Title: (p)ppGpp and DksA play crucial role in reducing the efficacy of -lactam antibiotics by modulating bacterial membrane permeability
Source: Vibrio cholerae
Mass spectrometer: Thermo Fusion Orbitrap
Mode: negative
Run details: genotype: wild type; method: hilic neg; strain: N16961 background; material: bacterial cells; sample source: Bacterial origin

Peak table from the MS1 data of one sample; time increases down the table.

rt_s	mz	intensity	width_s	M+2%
299	388.794	2.0e4	16	-
299	408.763	2.0e4	18	-
299	482.695	1.9e4	18	-
299	480.834	1.7e4	9	-
299	554.631	1.5e4	20	-
299	244.940	1.4e4	12	-
299	556.628	1.4e4	20	-
299	200.950	1.3e4	11	-
299	572.907	1.2e4	7	-
299	283.922	1.1e4	11	-
299	630.696	1.0e4	9	-
299	464.860	1.0e4	11	-
299	610.728	1.0e4	9	-
299	466.721	1.0e4	16	-
299	556.764	9.5e3	11	-
299	688.655	8.1e3	11	-
299	122.033	7.8e3	211	-
299	614.587	7.6e3	21	-
299	353.953	7.6e3	9	-
299	700.634	7.2e3	9	-
299	686.522	6.6e3	14	-
299	536.659	6.5e3	16	-
299	778.562	6.4e3	9	-
299	704.493	5.9e3	16	-
299	410.760	5.8e3	7	-
299	542.651	5.6e3	12	-
299	515.175	5.6e3	20	-
301	240.929	4.8e4	16	-
301	406.765	4.0e4	18	-
301	388.930	3.9e4	11	-
301	478.836	3.7e4	11	-
301	404.768	3.5e4	18	-
301	166.996	2.9e4	12	-
301	314.862	2.8e4	16	-
301	269.879	2.5e4	14	-
301	480.698	2.5e4	20	-
301	313.018	2.5e4	11	-
301	554.766	2.4e4	12	-
301	220.944	2.3e4	12	-
301	390.791	2.2e4	16	-
301	550.925	2.2e4	9	-
301	588.882	2.0e4	9	-
301	305.856	1.9e4	11	-
301	462.862	1.9e4	11	-
301	175.025	1.8e4	12	-
301	478.701	1.8e4	16	-
301	334.830	1.8e4	14	-
301	464.724	1.8e4	16	-
301	307.853	1.8e4	12	-
301	536.795	1.7e4	9	-
301	271.876	1.7e4	12	-
301	280.947	1.7e4	14	-
301	538.792	1.6e4	11	-
301	410.970	1.4e4	7	-
301	626.837	1.3e4	9	-
301	242.926	1.3e4	16	-
301	514.813	1.2e4	11	-
301	440.880	1.2e4	9	-
301	612.725	1.2e4	11	-
301	462.727	1.2e4	14	-
301	245.966	1.2e4	11	-
301	260.898	1.2e4	11	-
301	538.656	1.1e4	20	-
301	356.948	1.0e4	11	-
301	626.702	9.6e3	11	-
301	686.658	9.2e3	11	-
301	392.789	8.6e3	18	-
301	373.959	8.6e3	11	-
301	610.863	8.2e3	7	-
301	614.722	8.0e3	9	-
301	228.937	7.0e3	16	-
301	156.067	6.3e3	23	-
301	169.877	6.3e3	55	-
301	184.968	6.3e3	11	-
301	318.856	6.2e3	9	-
301	372.956	5.8e3	9	-
301	340.864	5.8e3	9	-
301	229.992	5.3e3	9	-
303	318.976	3.4e4	9	-
303	429.021	3.0e4	9	-
303	466.977	2.5e4	7	-
303	266.932	2.1e4	12	-
303	628.699	1.5e4	11	-
303	540.910	1.4e4	7	-
303	392.909	1.2e4	9	-
303	185.046	1.2e4	7	-
303	702.632	8.5e3	11	-
303	441.752	8.2e3	7	-
303	484.693	7.7e3	14	-
303	534.951	7.0e3	7	-
303	762.587	6.9e3	11	-
303	760.590	6.7e3	7	-
303	354.880	6.0e3	11	-
303	390.928	5.1e3	9	-
304	320.973	1.7e4	9	-
304	201.802	1.6e4	39	-
304	468.838	1.1e4	7	-
304	540.654	1.1e4	16	-
304	394.906	1.0e4	11	-
304	628.563	9.0e3	18	-
304	271.927	5.8e3	14	-
306	242.985	1.2e4	23	-
306	630.561	1.2e4	18	-
306	558.625	1.1e4	12	-
306	612.589	9.9e3	18	-
306	688.519	8.3e3	20	-
306	616.584	8.1e3	14	-
306	158.082	6.9e3	103	-
306	133.014	6.4e3	12	-
306	202.960	6.2e3	13	-
306	764.449	5.9e3	21	-
306	177.845	5.9e3	36	-
306	632.558	5.7e3	14	-
308	482.559	1.8e4	18	-
308	106.041	1.6e4	21	-
308	554.495	8.2e3	18	-
308	121.944	7.6e3	27	-
308	663.303	7.3e3	13	-
308	266.796	6.9e3	20	-
308	263.890	6.8e3	46	-
308	221.852	6.5e3	39	-
308	486.554	5.6e3	13	-
308	359.716	5.3e3	11	-
310	255.822	5.5e4	14	-
310	215.067	4.2e4	9	-
310	217.119	3.0e4	7	-
310	155.866	2.9e4	101	-
310	259.816	2.3e4	11	-
310	480.562	1.5e4	14	-
310	160.844	1.5e4	14	-
310	158.847	1.5e4	16	-
310	222.968	1.2e4	14	-
310	258.146	1.1e4	11	-
310	556.492	1.1e4	16	-
310	261.893	1.0e4	29	-
310	540.518	9.6e3	11	-
310	690.381	8.7e3	16	-
310	404.632	8.0e3	13	-
310	614.451	7.4e3	14	-
310	468.583	7.2e3	14	-
310	704.358	7.2e3	11	-
310	219.845	7.1e3	9	-
310	632.422	6.6e3	13	-
310	292.838	6.5e3	39	-
310	166.833	6.1e3	16	-
310	560.487	6.1e3	11	-
310	231.979	6.0e3	62	-
310	144.066	5.8e3	57	-
310	208.935	5.5e3	9	-
310	194.906	5.2e3	11	-
312	127.040	3.2e4	9	-
312	119.947	2.7e4	25	-
312	171.030	2.1e4	9	-
312	318.720	1.7e4	16	-
312	314.726	1.6e4	16	-
312	484.557	1.3e4	16	-
312	347.077	1.1e4	21	-
312	392.653	1.0e4	14	-
312	688.384	9.1e3	11	-
312	616.448	7.4e3	11	-
312	538.521	7.4e3	14	-
312	209.067	7.3e3	14	-
312	692.378	7.1e3	11	-
312	628.428	7.0e3	7	-
312	268.793	6.9e3	11	-
312	417.322	6.9e3	85	-
312	630.425	6.7e3	13	-
312	213.880	6.4e3	7	-
312	372.690	6.1e3	50	-
312	612.454	5.6e3	14	-
312	186.829	5.4e3	37	-
312	104.954	5.1e3	27	-
313	221.976	3.2e4	13	-
313	311.100	2.5e4	13	-
313	246.021	1.7e4	13	-
313	206.002	1.5e4	13	-
313	247.041	1.4e4	14	-
313	232.005	1.2e4	13	-
313	143.915	1.1e4	52	-
313	213.125	8.6e3	36	-
313	146.966	8.6e3	13	-
313	388.664	7.8e3	46	-
313	300.749	7.4e3	16	-
313	486.641	7.1e3	37	-
313	100.040	6.0e3	21	-
313	296.760	5.6e3	48	-
313	92.025	5.2e3	62	-
313	398.846	5.2e3	18	-
313	173.004	5.2e3	23	-
315	382.139	1.1e4	7	-
315	223.974	1.0e4	9	-
315	218.960	7.1e3	46	-
315	178.943	6.7e3	39	-
315	188.972	6.3e3	94	-
315	168.858	5.5e3	27	-
317	454.700	1.1e4	12	-
317	286.867	1.0e4	12	-
317	436.729	8.9e3	12	-
317	217.971	7.1e3	9	-
317	510.662	7.1e3	14	-
